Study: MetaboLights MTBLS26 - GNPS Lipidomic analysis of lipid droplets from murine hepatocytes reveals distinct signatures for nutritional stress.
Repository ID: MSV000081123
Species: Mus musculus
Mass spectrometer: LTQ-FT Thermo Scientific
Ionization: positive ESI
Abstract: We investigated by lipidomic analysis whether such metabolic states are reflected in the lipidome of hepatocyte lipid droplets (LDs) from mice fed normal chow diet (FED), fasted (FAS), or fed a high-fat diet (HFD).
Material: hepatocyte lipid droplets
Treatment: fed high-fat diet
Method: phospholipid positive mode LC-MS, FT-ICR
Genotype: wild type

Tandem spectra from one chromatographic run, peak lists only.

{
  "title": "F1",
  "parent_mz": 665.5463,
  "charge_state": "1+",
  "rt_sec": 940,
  "mass_to_charge": [313.334, 351.204, 352.267, 353.241, 359.303, 383.310, 385.245, 407.187, 408.140, 409.145, 552.070, 553.291, 608.315, 609.266],
  "rel": [7, 9, 44, 37, 20, 9, 18, 13, 28, 34, 12, 17, 31, 100]
}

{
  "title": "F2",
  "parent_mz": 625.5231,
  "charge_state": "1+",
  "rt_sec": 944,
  "mass_to_charge": [201.047, 245.162, 263.206, 264.156, 327.197, 328.220, 463.345, 464.325, 590.428, 607.038, 607.546, 608.370],
  "rel": [1, 2, 5, 3, 48, 26, 90, 100, 1, 2, 2, 5]
}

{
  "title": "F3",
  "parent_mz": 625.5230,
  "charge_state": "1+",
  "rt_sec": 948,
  "mass_to_charge": [201.130, 245.200, 246.177, 263.189, 264.176, 327.217, 328.188, 463.288, 464.293, 607.322, 608.330],
  "rel": [1, 2, 1, 6, 3, 49, 26, 93, 100, 4, 5]
}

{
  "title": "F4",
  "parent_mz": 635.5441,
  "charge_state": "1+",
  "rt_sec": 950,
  "mass_to_charge": [173.052, 288.017, 313.347, 314.307, 323.183, 324.918, 335.285, 340.327, 362.037, 589.624, 590.265, 600.656, 617.734, 618.572],
  "rel": [3, 7, 17, 7, 7, 9, 10, 3, 3, 9, 5, 31, 6, 100]
}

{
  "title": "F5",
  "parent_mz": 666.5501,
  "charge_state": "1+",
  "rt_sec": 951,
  "mass_to_charge": [327.210, 328.332, 329.280, 351.148, 353.264, 354.016, 359.274, 360.279, 385.141, 386.262, 408.320, 409.258, 410.364, 610.301],
  "rel": [79, 36, 28, 20, 51, 25, 41, 69, 43, 20, 23, 100, 77, 75]
}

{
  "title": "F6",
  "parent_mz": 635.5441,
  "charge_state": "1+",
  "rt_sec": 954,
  "mass_to_charge": [269.312, 299.182, 313.248, 314.240, 337.133, 338.776, 339.360, 367.227, 435.502, 475.178, 475.769, 526.182, 600.679, 618.352],
  "rel": [4, 2, 20, 15, 9, 5, 20, 4, 4, 12, 6, 2, 6, 100]
}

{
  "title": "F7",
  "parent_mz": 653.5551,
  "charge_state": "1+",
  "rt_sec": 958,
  "mass_to_charge": [201.041, 215.223, 267.238, 297.273, 311.377, 312.375, 327.241, 341.301, 349.271, 487.462, 492.382, 509.280, 618.589, 636.245],
  "rel": [6, 3, 2, 6, 9, 2, 21, 11, 18, 3, 5, 100, 3, 4]
}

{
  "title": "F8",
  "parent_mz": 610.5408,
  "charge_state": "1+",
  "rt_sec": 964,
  "mass_to_charge": [220.978, 245.170, 263.166, 311.198, 312.689, 313.232, 331.036, 337.205, 339.214, 354.990, 575.357, 575.942, 592.801, 593.429],
  "rel": [1, 2, 6, 30, 2, 91, 4, 51, 43, 13, 100, 4, 21, 50]
}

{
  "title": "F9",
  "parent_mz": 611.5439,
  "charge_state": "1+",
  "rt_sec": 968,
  "mass_to_charge": [221.117, 282.081, 312.317, 313.250, 314.221, 337.199, 338.292, 339.249, 340.268, 355.013, 356.012, 576.440, 593.676, 594.405],
  "rel": [6, 8, 11, 19, 23, 11, 17, 6, 11, 71, 100, 69, 7, 28]
}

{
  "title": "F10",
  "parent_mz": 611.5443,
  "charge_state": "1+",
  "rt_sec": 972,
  "mass_to_charge": [311.312, 312.299, 313.208, 314.226, 337.199, 338.196, 339.285, 340.194, 355.036, 355.986, 576.401, 592.953, 593.634, 594.374],
  "rel": [12, 12, 51, 43, 26, 34, 12, 21, 37, 60, 100, 6, 10, 59]
}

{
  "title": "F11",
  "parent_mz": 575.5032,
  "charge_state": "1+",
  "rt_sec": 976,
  "mass_to_charge": [135.091, 149.112, 175.104, 219.201, 237.141, 239.135, 245.187, 247.192, 263.197, 265.189, 313.206, 319.190, 339.241, 501.359],
  "rel": [25, 22, 19, 18, 46, 18, 33, 19, 64, 55, 87, 100, 47, 37]
}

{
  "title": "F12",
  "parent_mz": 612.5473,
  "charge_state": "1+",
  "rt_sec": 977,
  "mass_to_charge": [268.961, 313.131, 327.207, 339.301, 341.031, 355.032, 355.992, 356.936, 437.378, 451.308, 465.337, 577.331, 594.493, 595.404],
  "rel": [3, 3, 34, 3, 2, 15, 12, 29, 5, 100, 3, 12, 2, 10]
}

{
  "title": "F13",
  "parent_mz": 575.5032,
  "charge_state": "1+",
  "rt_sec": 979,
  "mass_to_charge": [135.094, 149.140, 163.120, 219.128, 237.147, 239.084, 245.151, 263.181, 265.171, 311.165, 313.191, 319.199, 339.184, 501.399],
  "rel": [22, 25, 21, 20, 43, 21, 40, 56, 56, 29, 83, 100, 52, 31]
}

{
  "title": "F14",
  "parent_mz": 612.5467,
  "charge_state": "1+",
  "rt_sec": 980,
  "mass_to_charge": [312.216, 313.207, 314.238, 315.292, 327.170, 338.170, 339.289, 341.266, 355.029, 356.090, 357.046, 451.286, 577.521, 595.299],
  "rel": [3, 10, 12, 7, 29, 6, 8, 6, 10, 6, 14, 100, 32, 35]
}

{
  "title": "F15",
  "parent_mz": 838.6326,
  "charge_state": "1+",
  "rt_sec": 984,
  "mass_to_charge": [340.250, 383.120, 524.408, 526.402, 544.398, 552.512, 554.423, 653.539, 655.293, 680.309, 778.208, 778.753, 779.574, 780.595],
  "rel": [12, 10, 22, 100, 8, 58, 30, 19, 29, 10, 25, 14, 18, 10]
}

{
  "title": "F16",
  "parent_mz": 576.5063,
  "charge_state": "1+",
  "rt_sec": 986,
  "mass_to_charge": [135.131, 149.123, 163.106, 237.174, 239.074, 245.189, 263.155, 265.202, 313.234, 314.224, 319.205, 320.247, 339.238, 501.396],
  "rel": [28, 24, 26, 44, 21, 36, 65, 45, 73, 27, 100, 29, 42, 24]
}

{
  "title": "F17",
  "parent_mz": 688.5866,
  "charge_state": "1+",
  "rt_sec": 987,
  "mass_to_charge": [269.000, 341.084, 342.228, 343.050, 343.952, 345.024, 357.013, 358.966, 429.932, 431.117, 432.117, 433.072, 448.224, 671.402],
  "rel": [9, 10, 15, 31, 11, 17, 21, 19, 25, 92, 75, 100, 8, 21]
}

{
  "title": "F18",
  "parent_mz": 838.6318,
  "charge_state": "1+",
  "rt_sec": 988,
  "mass_to_charge": [197.216, 341.333, 506.517, 524.410, 526.380, 534.559, 552.437, 554.302, 655.388, 693.771, 695.553, 777.657, 778.229, 778.854],
  "rel": [16, 21, 30, 27, 83, 21, 100, 29, 19, 17, 32, 16, 29, 22]
}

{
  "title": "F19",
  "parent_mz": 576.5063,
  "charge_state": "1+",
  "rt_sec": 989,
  "mass_to_charge": [135.095, 149.114, 163.131, 237.158, 245.165, 263.203, 264.203, 265.157, 313.183, 314.230, 319.195, 320.179, 339.244, 501.410],
  "rel": [22, 26, 24, 38, 34, 64, 23, 43, 66, 24, 100, 36, 45, 23]
}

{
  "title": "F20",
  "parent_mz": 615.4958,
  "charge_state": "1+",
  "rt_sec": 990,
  "mass_to_charge": [277.199, 303.120, 311.382, 313.176, 333.131, 335.296, 337.165, 339.241, 359.178, 361.237, 453.276, 550.494, 596.386, 597.404],
  "rel": [5, 30, 5, 17, 12, 9, 15, 8, 100, 18, 7, 10, 5, 13]
}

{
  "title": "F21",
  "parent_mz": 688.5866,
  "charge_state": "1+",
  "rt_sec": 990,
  "mass_to_charge": [222.047, 267.129, 269.083, 341.178, 343.035, 344.069, 344.939, 355.194, 357.048, 359.143, 430.100, 430.923, 432.091, 432.998],
  "rel": [3, 4, 6, 5, 28, 13, 11, 6, 17, 8, 15, 100, 23, 70]
}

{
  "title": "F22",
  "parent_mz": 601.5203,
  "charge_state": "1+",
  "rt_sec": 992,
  "mass_to_charge": [245.144, 247.177, 263.186, 265.187, 319.201, 327.161, 328.169, 337.216, 339.211, 439.332, 440.314, 509.401, 527.444, 545.418],
  "rel": [11, 9, 22, 23, 32, 23, 20, 9, 26, 42, 100, 12, 30, 23]
}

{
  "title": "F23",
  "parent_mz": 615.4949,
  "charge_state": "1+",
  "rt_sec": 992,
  "mass_to_charge": [303.180, 311.215, 313.207, 333.279, 335.315, 337.184, 339.236, 359.157, 361.184, 550.484, 551.452, 579.528, 596.510, 597.302],
  "rel": [24, 5, 22, 13, 8, 20, 14, 100, 21, 7, 5, 6, 4, 6]
}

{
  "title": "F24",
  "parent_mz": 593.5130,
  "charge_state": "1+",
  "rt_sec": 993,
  "mass_to_charge": [237.246, 245.220, 247.259, 255.128, 257.194, 263.261, 311.348, 313.223, 337.299, 339.164, 483.509, 501.382, 519.498, 575.424],
  "rel": [4, 9, 4, 4, 4, 12, 19, 50, 44, 30, 5, 30, 6, 100]
}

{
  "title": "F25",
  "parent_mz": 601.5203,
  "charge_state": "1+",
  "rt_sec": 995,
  "mass_to_charge": [245.213, 247.217, 263.170, 265.185, 319.188, 327.171, 328.183, 337.205, 339.239, 439.306, 440.292, 509.397, 527.392, 545.455],
  "rel": [11, 7, 21, 20, 30, 25, 22, 9, 21, 43, 100, 11, 23, 22]
}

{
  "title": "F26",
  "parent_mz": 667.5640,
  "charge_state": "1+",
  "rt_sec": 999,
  "mass_to_charge": [241.171, 311.388, 327.371, 328.053, 329.185, 339.408, 340.051, 354.350, 359.443, 363.128, 369.273, 385.277, 403.403, 525.405],
  "rel": [16, 100, 10, 10, 17, 69, 11, 19, 19, 10, 4, 48, 9, 10]
}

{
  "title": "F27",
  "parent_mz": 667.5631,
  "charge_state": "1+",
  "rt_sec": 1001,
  "mass_to_charge": [181.051, 185.232, 199.232, 311.183, 328.227, 329.160, 339.186, 355.138, 359.238, 383.126, 385.272, 411.134, 508.273, 631.179],
  "rel": [14, 16, 15, 100, 34, 60, 54, 12, 18, 14, 82, 18, 7, 31]
}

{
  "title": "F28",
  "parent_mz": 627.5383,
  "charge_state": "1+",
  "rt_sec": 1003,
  "mass_to_charge": [327.214, 328.220, 465.334, 466.360, 609.298, 610.272],
  "rel": [28, 14, 100, 93, 7, 11]
}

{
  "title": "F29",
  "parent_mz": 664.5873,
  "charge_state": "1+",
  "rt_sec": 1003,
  "mass_to_charge": [341.329, 352.101, 408.419, 409.361, 463.325, 495.491, 552.146, 552.857, 607.142, 608.313, 611.182, 619.273, 629.401, 647.556],
  "rel": [2, 4, 2, 6, 2, 3, 24, 3, 2, 100, 1, 1, 3, 15]
}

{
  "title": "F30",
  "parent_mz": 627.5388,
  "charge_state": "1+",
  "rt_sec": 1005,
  "mass_to_charge": [327.205, 328.199, 464.857, 465.364, 466.344, 609.357, 610.362],
  "rel": [24, 14, 3, 75, 100, 5, 11]
}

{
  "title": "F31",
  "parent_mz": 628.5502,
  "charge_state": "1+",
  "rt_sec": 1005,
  "mass_to_charge": [327.172, 328.193, 329.189, 339.277, 464.832, 465.385, 466.337, 467.349, 610.301, 611.334],
  "rel": [14, 23, 6, 1, 1, 31, 100, 59, 11, 12]
}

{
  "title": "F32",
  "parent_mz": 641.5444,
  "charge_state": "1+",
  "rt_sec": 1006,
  "mass_to_charge": [293.261, 303.154, 305.198, 311.212, 313.235, 329.340, 335.388, 337.165, 339.314, 359.170, 361.190, 385.297, 622.564, 623.423],
  "rel": [2, 33, 5, 4, 5, 4, 1, 16, 26, 100, 45, 18, 2, 2]
}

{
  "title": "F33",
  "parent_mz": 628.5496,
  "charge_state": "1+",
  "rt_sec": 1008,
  "mass_to_charge": [327.170, 328.190, 329.145, 465.419, 466.358, 467.344, 610.357, 611.307],
  "rel": [17, 20, 5, 34, 100, 48, 10, 9]
}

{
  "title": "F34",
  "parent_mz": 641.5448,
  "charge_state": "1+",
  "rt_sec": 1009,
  "mass_to_charge": [227.030, 303.178, 305.186, 311.289, 313.288, 329.315, 337.309, 339.232, 359.136, 361.205, 363.207, 384.249, 385.215, 623.536],
  "rel": [2, 31, 6, 3, 6, 8, 15, 20, 100, 40, 2, 1, 25, 2]
}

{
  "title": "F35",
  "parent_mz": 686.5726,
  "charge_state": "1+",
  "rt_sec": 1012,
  "mass_to_charge": [313.185, 339.208, 341.117, 342.029, 342.953, 354.972, 356.018, 356.986, 387.201, 428.958, 429.970, 430.916, 651.388, 669.430],
  "rel": [13, 94, 42, 10, 26, 13, 9, 15, 9, 48, 40, 100, 10, 57]
}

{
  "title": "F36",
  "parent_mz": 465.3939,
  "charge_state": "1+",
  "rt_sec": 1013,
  "mass_to_charge": [109.106, 121.104, 123.126, 127.055, 135.131, 149.125, 151.116, 163.105, 165.117, 201.090, 247.166, 265.196, 321.244, 391.313],
  "rel": [11, 11, 5, 29, 19, 11, 6, 7, 4, 7, 28, 100, 11, 7]
}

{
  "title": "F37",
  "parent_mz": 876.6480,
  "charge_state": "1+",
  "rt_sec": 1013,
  "mass_to_charge": [383.446, 548.518, 550.285, 566.447, 576.462, 577.495, 578.716, 601.482, 602.398, 603.544, 604.830, 616.198, 858.467, 859.013],
  "rel": [11, 41, 31, 69, 42, 80, 38, 23, 100, 20, 10, 10, 28, 20]
}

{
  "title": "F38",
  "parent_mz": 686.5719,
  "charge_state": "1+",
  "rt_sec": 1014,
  "mass_to_charge": [311.198, 313.195, 339.231, 341.162, 342.003, 342.943, 355.004, 357.022, 387.219, 428.925, 429.931, 430.906, 651.441, 669.365],
  "rel": [6, 10, 100, 39, 8, 19, 9, 12, 8, 36, 27, 77, 12, 61]
}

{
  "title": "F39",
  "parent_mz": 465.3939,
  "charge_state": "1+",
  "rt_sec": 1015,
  "mass_to_charge": [109.142, 121.120, 123.141, 127.071, 135.104, 149.141, 151.088, 153.142, 163.127, 201.130, 247.209, 265.186, 321.299, 391.282],
  "rel": [11, 12, 5, 29, 17, 13, 5, 4, 5, 6, 24, 100, 9, 6]
}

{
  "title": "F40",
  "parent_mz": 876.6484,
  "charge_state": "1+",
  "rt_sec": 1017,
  "mass_to_charge": [547.894, 548.533, 550.372, 566.316, 575.539, 576.379, 577.566, 578.679, 601.724, 602.493, 603.440, 706.568, 811.892, 858.887],
  "rel": [22, 26, 74, 37, 14, 52, 100, 22, 25, 73, 14, 10, 7, 60]
}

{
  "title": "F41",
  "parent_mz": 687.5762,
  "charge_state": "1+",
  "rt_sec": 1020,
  "mass_to_charge": [267.064, 341.071, 341.994, 342.935, 344.044, 355.128, 356.067, 357.020, 358.070, 428.913, 429.930, 430.943, 431.913, 670.433],
  "rel": [5, 16, 25, 22, 26, 8, 10, 15, 16, 21, 68, 92, 100, 5]
}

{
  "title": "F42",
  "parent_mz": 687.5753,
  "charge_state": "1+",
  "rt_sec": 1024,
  "mass_to_charge": [340.174, 340.978, 342.092, 342.993, 344.016, 355.160, 356.106, 357.104, 357.991, 429.028, 429.968, 430.919, 431.921, 670.449],
  "rel": [5, 23, 43, 29, 22, 9, 11, 15, 18, 23, 78, 95, 100, 9]
}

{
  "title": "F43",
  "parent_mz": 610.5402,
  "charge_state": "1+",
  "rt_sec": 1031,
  "mass_to_charge": [184.226, 220.956, 266.953, 281.014, 311.734, 313.332, 327.151, 328.312, 354.937, 371.234, 465.469, 466.511, 575.368, 592.719],
  "rel": [2, 1, 11, 7, 2, 8, 8, 10, 100, 5, 5, 31, 2, 4]
}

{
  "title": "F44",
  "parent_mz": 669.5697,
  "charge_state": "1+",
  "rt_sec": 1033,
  "mass_to_charge": [269.196, 283.273, 293.249, 295.280, 311.154, 313.254, 329.261, 339.247, 340.305, 341.356, 384.129, 385.215, 387.336, 651.439],
  "rel": [9, 12, 37, 13, 85, 28, 8, 34, 8, 100, 9, 30, 14, 70]
}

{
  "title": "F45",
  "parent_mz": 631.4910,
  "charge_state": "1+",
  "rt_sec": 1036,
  "mass_to_charge": [327.241, 349.185, 464.832, 465.347, 468.270, 469.364, 487.291],
  "rel": [5, 15, 1, 29, 1, 2, 100]
}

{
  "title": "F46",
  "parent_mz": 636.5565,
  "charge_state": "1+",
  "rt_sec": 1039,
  "mass_to_charge": [281.189, 337.250, 363.413, 405.406, 418.219, 427.000, 454.418, 475.364, 492.268, 601.505, 618.430, 619.026, 619.528],
  "rel": [6, 11, 3, 6, 4, 2, 5, 2, 6, 100, 17, 55, 53]
}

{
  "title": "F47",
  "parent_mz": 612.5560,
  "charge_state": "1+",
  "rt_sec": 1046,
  "mass_to_charge": [313.186, 339.239, 451.445, 577.447, 594.288, 595.257, 595.852],
  "rel": [71, 54, 2, 89, 5, 100, 1]
}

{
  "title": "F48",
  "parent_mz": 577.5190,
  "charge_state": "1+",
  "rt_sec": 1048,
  "mass_to_charge": [135.146, 137.131, 149.105, 151.120, 163.144, 165.138, 239.004, 247.187, 264.041, 264.706, 265.214, 313.215, 321.207, 503.522],
  "rel": [11, 5, 11, 7, 6, 6, 27, 31, 4, 5, 100, 35, 11, 10]
}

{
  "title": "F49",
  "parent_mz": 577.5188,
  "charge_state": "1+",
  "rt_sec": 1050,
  "mass_to_charge": [135.158, 137.120, 149.123, 151.104, 163.085, 221.269, 239.052, 247.174, 264.189, 265.208, 297.199, 313.223, 321.280, 503.448],
  "rel": [10, 5, 11, 6, 9, 5, 26, 32, 5, 100, 3, 40, 15, 10]
}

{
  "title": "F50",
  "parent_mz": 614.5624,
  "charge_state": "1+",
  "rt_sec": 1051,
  "mass_to_charge": [313.194, 314.205, 315.246, 327.165, 339.259, 340.307, 341.240, 425.396, 439.238, 453.312, 578.497, 579.436, 596.332, 597.294],
  "rel": [7, 14, 8, 27, 7, 11, 24, 3, 14, 100, 6, 22, 7, 26]
}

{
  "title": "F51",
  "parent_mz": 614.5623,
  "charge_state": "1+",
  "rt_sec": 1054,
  "mass_to_charge": [313.166, 314.220, 315.244, 327.164, 339.288, 340.257, 341.194, 425.379, 439.263, 452.791, 453.346, 579.464, 596.889, 597.521],
  "rel": [5, 12, 9, 20, 3, 11, 22, 2, 18, 3, 100, 21, 12, 11]
}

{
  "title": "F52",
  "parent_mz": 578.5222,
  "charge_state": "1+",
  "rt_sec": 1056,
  "mass_to_charge": [135.088, 149.126, 151.086, 165.116, 239.055, 240.127, 247.201, 248.196, 265.165, 266.173, 313.192, 314.218, 321.201, 503.474],
  "rel": [11, 10, 7, 6, 26, 6, 26, 8, 100, 25, 31, 8, 15, 6]
}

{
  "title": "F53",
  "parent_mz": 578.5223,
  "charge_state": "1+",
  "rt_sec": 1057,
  "mass_to_charge": [135.126, 149.126, 151.098, 163.104, 239.065, 240.190, 247.211, 248.200, 265.185, 266.167, 313.194, 314.245, 321.197, 503.467],
  "rel": [12, 12, 7, 6, 32, 7, 28, 9, 100, 30, 30, 10, 13, 9]
}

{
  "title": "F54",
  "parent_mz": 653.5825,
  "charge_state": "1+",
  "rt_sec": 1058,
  "mass_to_charge": [297.337, 313.286, 315.258, 323.314, 327.161, 339.269, 356.333, 367.386, 371.306, 463.387, 464.407, 491.352, 492.326, 561.463],
  "rel": [50, 79, 34, 34, 26, 44, 33, 58, 27, 38, 57, 33, 100, 29]
}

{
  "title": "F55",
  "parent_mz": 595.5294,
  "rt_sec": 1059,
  "mass_to_charge": [149.196, 239.137, 247.268, 257.137, 265.188, 283.158, 313.179, 339.193, 577.445],
  "rel": [1, 14, 6, 14, 11, 12, 100, 87, 99]
}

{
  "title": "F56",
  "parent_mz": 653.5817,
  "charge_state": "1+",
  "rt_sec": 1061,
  "mass_to_charge": [297.282, 313.255, 315.282, 339.329, 341.297, 355.280, 356.334, 367.345, 371.296, 464.444, 491.266, 492.416, 579.527, 635.515],
  "rel": [43, 76, 35, 58, 30, 38, 38, 46, 39, 68, 32, 100, 27, 31]
}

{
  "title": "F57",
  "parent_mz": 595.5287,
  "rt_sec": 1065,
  "mass_to_charge": [157.184, 239.206, 247.266, 257.182, 265.150, 283.042, 312.703, 313.222, 321.321, 339.221, 547.795, 577.449, 578.023],
  "rel": [1, 14, 11, 26, 13, 9, 4, 79, 3, 100, 1, 91, 2]
}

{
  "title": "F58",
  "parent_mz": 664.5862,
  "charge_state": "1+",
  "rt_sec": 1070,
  "mass_to_charge": [337.239, 339.229, 343.265, 367.230, 398.434, 551.499, 552.234, 584.766, 606.951, 608.438, 627.488, 629.109, 629.615, 647.344],
  "rel": [24, 10, 8, 5, 9, 3, 20, 3, 3, 15, 3, 20, 48, 100]
}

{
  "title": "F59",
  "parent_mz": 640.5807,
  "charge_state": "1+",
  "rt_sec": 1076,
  "mass_to_charge": [327.214, 337.201, 338.207, 339.216, 340.224, 341.202, 342.291, 465.272, 479.274, 604.433, 605.390, 622.018, 622.594, 623.527],
  "rel": [3, 5, 4, 74, 100, 33, 12, 27, 48, 85, 24, 52, 60, 30]
}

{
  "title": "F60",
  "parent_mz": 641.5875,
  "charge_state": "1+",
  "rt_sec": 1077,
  "mass_to_charge": [313.283, 339.267, 340.351, 341.214, 342.227, 359.303, 465.308, 466.322, 479.362, 480.391, 605.438, 606.601, 623.411, 624.424],
  "rel": [12, 10, 24, 59, 33, 12, 27, 52, 36, 100, 8, 41, 20, 67]
}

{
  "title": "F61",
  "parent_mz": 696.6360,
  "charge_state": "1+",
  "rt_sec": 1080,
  "mass_to_charge": [423.224, 489.091, 577.527, 650.492, 661.443, 679.548],
  "rel": [7, 3, 37, 7, 20, 100]
}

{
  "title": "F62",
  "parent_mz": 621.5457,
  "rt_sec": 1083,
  "mass_to_charge": [247.266, 265.290, 283.070, 319.262, 321.234, 339.239, 341.417, 427.668, 431.506, 511.319, 529.399, 547.539, 585.573, 603.420],
  "rel": [5, 9, 5, 2, 2, 34, 2, 2, 2, 9, 60, 18, 5, 100]
}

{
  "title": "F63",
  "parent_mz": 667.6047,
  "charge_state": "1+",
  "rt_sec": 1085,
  "mass_to_charge": [199.182, 311.129, 327.262, 340.364, 341.359, 363.329, 383.247, 404.182, 478.364, 523.455, 575.818, 649.607, 650.480],
  "rel": [3, 6, 40, 4, 44, 7, 100, 3, 3, 3, 4, 30, 9]
}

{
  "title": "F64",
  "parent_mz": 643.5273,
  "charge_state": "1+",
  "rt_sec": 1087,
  "mass_to_charge": [305.254, 339.185, 341.190, 359.307, 361.208, 369.307, 384.164, 481.413, 578.585, 579.646, 606.146, 607.491, 624.516, 625.519],
  "rel": [17, 51, 4, 14, 100, 4, 4, 5, 28, 14, 4, 4, 22, 18]
}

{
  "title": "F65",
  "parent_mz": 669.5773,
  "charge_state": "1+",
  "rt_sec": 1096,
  "mass_to_charge": [303.275, 329.154, 331.336, 337.356, 341.263, 359.167, 361.264, 363.295, 365.270, 367.417, 385.207, 387.337, 389.395, 650.790],
  "rel": [19, 22, 54, 10, 21, 53, 33, 15, 11, 16, 100, 46, 19, 9]
}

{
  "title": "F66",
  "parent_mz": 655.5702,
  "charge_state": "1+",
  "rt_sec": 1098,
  "mass_to_charge": [327.226, 328.263, 355.213, 356.197, 373.285, 384.197, 438.306, 465.398, 466.346, 493.324, 494.332, 638.319],
  "rel": [3, 3, 25, 28, 1, 1, 1, 32, 90, 31, 100, 23]
}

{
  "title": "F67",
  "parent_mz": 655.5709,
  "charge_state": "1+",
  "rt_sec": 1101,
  "mass_to_charge": [327.195, 328.179, 355.229, 356.227, 383.150, 384.198, 465.334, 466.310, 492.834, 493.393, 494.363, 637.447, 638.358],
  "rel": [6, 3, 38, 28, 1, 1, 62, 83, 1, 64, 100, 8, 19]
}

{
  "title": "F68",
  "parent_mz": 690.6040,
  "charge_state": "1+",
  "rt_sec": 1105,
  "mass_to_charge": [339.385, 342.261, 363.311, 388.416, 391.471, 393.221, 406.128, 408.182, 434.358, 437.281, 632.699, 655.435, 672.433, 673.552],
  "rel": [20, 7, 3, 3, 8, 4, 4, 3, 5, 4, 4, 39, 15, 100]
}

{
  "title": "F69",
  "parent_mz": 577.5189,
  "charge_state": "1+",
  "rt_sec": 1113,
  "mass_to_charge": [137.115, 149.103, 151.159, 163.121, 165.189, 221.118, 239.161, 247.178, 265.203, 297.183, 303.251, 313.216, 321.207, 503.360],
  "rel": [6, 11, 5, 7, 6, 4, 27, 32, 100, 4, 3, 39, 17, 13]
}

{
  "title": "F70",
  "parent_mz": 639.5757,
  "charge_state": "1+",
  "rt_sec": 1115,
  "mass_to_charge": [327.235, 340.042, 349.230, 356.323, 359.225, 361.182, 373.273, 375.407, 383.283, 421.091, 519.668, 581.587, 603.401, 622.737],
  "rel": [100, 16, 15, 18, 15, 7, 8, 17, 34, 6, 15, 23, 17, 22]
}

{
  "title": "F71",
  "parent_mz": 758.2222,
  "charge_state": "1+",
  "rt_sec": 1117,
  "mass_to_charge": [221.051, 248.970, 264.999, 266.968, 281.020, 324.960, 340.968, 354.978, 412.289, 414.950, 428.949, 502.873, 596.401, 740.452],
  "rel": [3, 5, 6, 4, 100, 3, 17, 10, 3, 8, 27, 41, 5, 11]
}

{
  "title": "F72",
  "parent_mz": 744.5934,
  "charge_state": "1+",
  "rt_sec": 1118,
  "mass_to_charge": [197.050, 447.406, 461.317, 463.403, 471.279, 487.438, 583.463, 599.206, 599.745, 600.387, 603.543, 709.521, 726.578, 727.583],
  "rel": [35, 20, 34, 21, 21, 69, 28, 29, 20, 27, 86, 24, 64, 100]
}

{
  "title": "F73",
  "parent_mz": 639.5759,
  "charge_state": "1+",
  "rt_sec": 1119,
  "mass_to_charge": [283.350, 327.154, 341.406, 351.128, 357.309, 375.313, 383.350, 387.182, 463.315, 464.545, 551.182, 579.545, 604.510, 621.524],
  "rel": [24, 84, 10, 13, 13, 10, 100, 7, 10, 8, 6, 5, 54, 27]
}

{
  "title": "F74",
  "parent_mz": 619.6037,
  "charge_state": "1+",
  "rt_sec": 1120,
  "mass_to_charge": [264.331, 265.255, 313.276, 314.347, 337.277, 339.314, 341.412, 361.299, 362.344, 363.266, 475.397, 527.434, 545.588, 601.423],
  "rel": [11, 6, 8, 9, 7, 7, 13, 6, 10, 31, 9, 38, 32, 100]
}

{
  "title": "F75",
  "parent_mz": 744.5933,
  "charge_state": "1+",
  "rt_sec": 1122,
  "mass_to_charge": [197.167, 423.346, 461.353, 463.397, 471.321, 487.259, 488.306, 577.379, 583.453, 599.443, 603.455, 709.520, 726.483, 727.489],
  "rel": [24, 39, 20, 13, 16, 51, 14, 18, 20, 32, 51, 17, 34, 100]
}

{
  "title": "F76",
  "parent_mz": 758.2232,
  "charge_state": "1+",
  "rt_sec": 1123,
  "mass_to_charge": [221.133, 249.028, 265.102, 266.986, 281.000, 340.934, 355.030, 411.229, 412.285, 414.957, 428.907, 502.862, 596.406, 740.451],
  "rel": [4, 5, 6, 4, 100, 16, 8, 9, 10, 8, 28, 39, 6, 18]
}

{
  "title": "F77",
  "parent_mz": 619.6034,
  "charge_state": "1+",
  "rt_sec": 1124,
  "mass_to_charge": [263.109, 264.288, 265.286, 335.186, 337.302, 339.216, 341.318, 361.158, 362.171, 363.326, 475.218, 527.463, 545.454, 601.426],
  "rel": [6, 14, 6, 10, 6, 7, 13, 7, 8, 27, 6, 34, 32, 100]
}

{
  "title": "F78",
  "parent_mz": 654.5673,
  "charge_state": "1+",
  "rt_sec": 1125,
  "mass_to_charge": [327.190, 355.225, 381.361, 383.243, 411.298, 437.250, 439.332, 465.305, 492.729, 493.321, 577.414, 618.441, 636.505, 637.366],
  "rel": [7, 46, 3, 3, 1, 2, 2, 93, 2, 100, 1, 2, 3, 15]
}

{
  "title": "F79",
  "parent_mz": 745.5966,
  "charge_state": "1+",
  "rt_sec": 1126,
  "mass_to_charge": [197.229, 407.217, 423.357, 424.453, 452.491, 463.369, 488.387, 489.249, 578.641, 584.451, 601.623, 602.375, 727.335, 728.519],
  "rel": [19, 10, 15, 23, 9, 10, 10, 32, 8, 15, 15, 7, 23, 100]
}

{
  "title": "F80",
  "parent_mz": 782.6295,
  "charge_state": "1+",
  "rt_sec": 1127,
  "mass_to_charge": [201.120, 269.171, 285.183, 287.183, 293.167, 311.194, 437.287, 461.311, 463.312, 487.218, 511.292, 621.355, 747.509, 765.493],
  "rel": [8, 6, 4, 6, 13, 21, 100, 33, 24, 9, 19, 37, 9, 58]
}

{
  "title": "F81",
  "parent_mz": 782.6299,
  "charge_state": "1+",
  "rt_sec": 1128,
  "mass_to_charge": [201.113, 269.187, 287.189, 293.177, 311.193, 437.305, 461.316, 463.258, 487.247, 511.272, 547.439, 621.400, 747.511, 765.508],
  "rel": [9, 5, 5, 14, 23, 100, 29, 21, 8, 17, 5, 29, 6, 53]
}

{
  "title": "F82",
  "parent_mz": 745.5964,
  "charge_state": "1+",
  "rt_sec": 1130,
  "mass_to_charge": [197.192, 287.300, 423.263, 424.456, 463.441, 487.291, 488.220, 489.311, 574.631, 584.559, 604.491, 726.431, 727.533, 728.567],
  "rel": [34, 17, 84, 28, 27, 13, 53, 97, 15, 13, 34, 17, 75, 100]
}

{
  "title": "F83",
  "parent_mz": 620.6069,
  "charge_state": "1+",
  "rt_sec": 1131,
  "mass_to_charge": [263.166, 280.226, 282.134, 307.278, 313.250, 336.397, 362.277, 363.406, 364.240, 510.678, 528.450, 530.318, 546.594, 602.436],
  "rel": [13, 44, 8, 9, 18, 27, 13, 18, 16, 9, 9, 5, 18, 100]
}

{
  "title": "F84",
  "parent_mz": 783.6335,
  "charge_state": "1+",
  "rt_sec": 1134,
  "mass_to_charge": [201.114, 269.287, 293.180, 311.170, 437.252, 438.295, 461.289, 463.303, 487.304, 511.316, 621.392, 747.425, 765.544, 766.541],
  "rel": [6, 4, 13, 23, 100, 10, 13, 10, 4, 19, 24, 4, 33, 7]
}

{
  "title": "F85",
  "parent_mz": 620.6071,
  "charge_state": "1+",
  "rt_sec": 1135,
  "mass_to_charge": [280.306, 313.222, 335.318, 336.138, 341.409, 342.403, 363.300, 364.256, 481.584, 528.502, 546.575, 575.135, 584.320, 602.553],
  "rel": [18, 12, 15, 16, 20, 15, 10, 24, 5, 14, 14, 6, 5, 100]
}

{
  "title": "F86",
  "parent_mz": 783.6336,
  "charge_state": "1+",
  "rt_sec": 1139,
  "mass_to_charge": [201.136, 293.221, 311.189, 437.286, 438.281, 439.302, 461.262, 463.326, 511.295, 512.385, 621.380, 622.423, 765.513, 766.546],
  "rel": [6, 14, 22, 100, 14, 7, 8, 7, 19, 4, 19, 6, 29, 8]
}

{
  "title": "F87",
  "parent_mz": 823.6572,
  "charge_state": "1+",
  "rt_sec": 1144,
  "mass_to_charge": [523.419, 524.415, 531.419, 532.462, 541.417, 549.434, 550.312, 551.540, 575.576, 577.458, 578.597, 764.447, 765.054, 787.505],
  "rel": [19, 9, 18, 9, 8, 70, 14, 13, 5, 35, 11, 100, 6, 6]
}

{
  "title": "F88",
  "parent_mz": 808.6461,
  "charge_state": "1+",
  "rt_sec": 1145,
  "mass_to_charge": [201.128, 269.162, 287.163, 293.146, 311.196, 463.277, 465.263, 487.300, 489.308, 511.327, 573.363, 647.392, 773.557, 791.526],
  "rel": [26, 18, 16, 13, 17, 92, 9, 100, 9, 14, 8, 36, 10, 76]
}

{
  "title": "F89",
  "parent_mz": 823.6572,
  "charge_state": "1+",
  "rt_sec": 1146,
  "mass_to_charge": [477.459, 505.418, 523.465, 531.342, 532.268, 548.634, 549.364, 550.369, 551.569, 577.322, 578.653, 764.593, 804.672, 805.663],
  "rel": [9, 15, 28, 12, 7, 9, 100, 12, 24, 70, 13, 87, 7, 16]
}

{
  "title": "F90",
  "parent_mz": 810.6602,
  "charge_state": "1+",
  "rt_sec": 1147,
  "mass_to_charge": [201.079, 269.191, 270.204, 287.208, 311.175, 463.313, 464.306, 487.306, 488.297, 512.316, 647.433, 648.400, 774.494, 792.561],
  "rel": [27, 14, 10, 12, 11, 55, 66, 61, 87, 11, 10, 40, 12, 100]
}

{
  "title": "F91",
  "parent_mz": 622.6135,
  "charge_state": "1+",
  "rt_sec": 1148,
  "mass_to_charge": [209.184, 225.175, 282.229, 293.263, 311.264, 339.281, 340.416, 368.447, 512.560, 530.495, 548.384, 574.056, 586.564, 604.559],
  "rel": [5, 7, 13, 6, 18, 5, 7, 5, 11, 28, 17, 9, 9, 100]
}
